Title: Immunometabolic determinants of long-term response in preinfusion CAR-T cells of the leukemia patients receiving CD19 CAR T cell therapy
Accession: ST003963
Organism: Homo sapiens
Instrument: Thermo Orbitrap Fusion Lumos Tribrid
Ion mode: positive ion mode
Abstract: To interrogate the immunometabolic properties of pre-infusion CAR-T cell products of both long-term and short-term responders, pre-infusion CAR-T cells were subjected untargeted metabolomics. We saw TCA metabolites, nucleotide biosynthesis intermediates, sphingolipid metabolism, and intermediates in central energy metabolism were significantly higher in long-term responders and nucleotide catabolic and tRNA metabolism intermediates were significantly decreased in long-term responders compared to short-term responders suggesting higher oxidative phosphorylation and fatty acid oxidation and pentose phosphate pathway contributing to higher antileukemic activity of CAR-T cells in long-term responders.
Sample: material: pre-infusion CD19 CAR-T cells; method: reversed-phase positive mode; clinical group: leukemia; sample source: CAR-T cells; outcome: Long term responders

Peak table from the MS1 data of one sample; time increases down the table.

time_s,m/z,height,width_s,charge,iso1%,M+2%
3,115.112,2.5e5,7,-,-,-
3,177.040,4.1e5,11,-,-,-
3,167.977,2.5e5,10,-,-,-
4,113.107,1.5e6,9,-,-,-
4,131.081,4.0e5,33,-,-,-
4,164.057,3.2e5,45,-,-,-
5,139.982,1.5e6,9,-,-,-
5,131.118,1.5e6,4,-,-,-
5,125.096,8.1e5,3,-,-,-
5,125.060,7.8e5,38,-,-,-
5,120.024,3.4e5,18,-,-,-
6,114.055,6.3e5,5,-,-,-
6,130.008,5.9e5,14,-,-,-
6,129.102,4.4e5,49,-,-,-
6,138.969,2.4e5,11,-,-,-
7,115.075,1.0e6,3,-,-,-
7,127.075,9.9e5,10,-,-,-
7,157.122,9.8e5,19,-,-,-
7,139.112,9.6e5,5,-,-,-
7,125.096,9.2e5,20,-,-,-
7,111.080,8.3e5,19,-,-,-
7,127.087,8.0e5,5,-,-,-
7,141.091,7.9e5,33,1,12,-
7,169.122,6.6e5,32,-,-,-
7,107.085,5.4e5,31,-,-,-
7,151.075,4.7e5,36,-,-,-
7,167.143,4.6e5,33,-,-,-
7,109.065,4.2e5,32,-,-,-
7,169.159,2.3e5,11,-,-,-
7,537.166,2.3e5,46,-,-,-
7,162.956,1.8e5,17,-,-,-
7,114.055,8.2e5,2,-,-,-
7,124.039,5.8e5,7,-,-,-
8,169.035,4.6e5,34,-,-,-
8,116.107,2.1e5,48,-,-,-
8,150.045,2.0e5,34,-,-,-
9,139.075,1.1e6,36,-,-,-
9,137.132,1.0e6,11,-,-,-
9,155.107,6.6e5,39,1,16,-
9,185.154,6.2e5,36,1,15,-
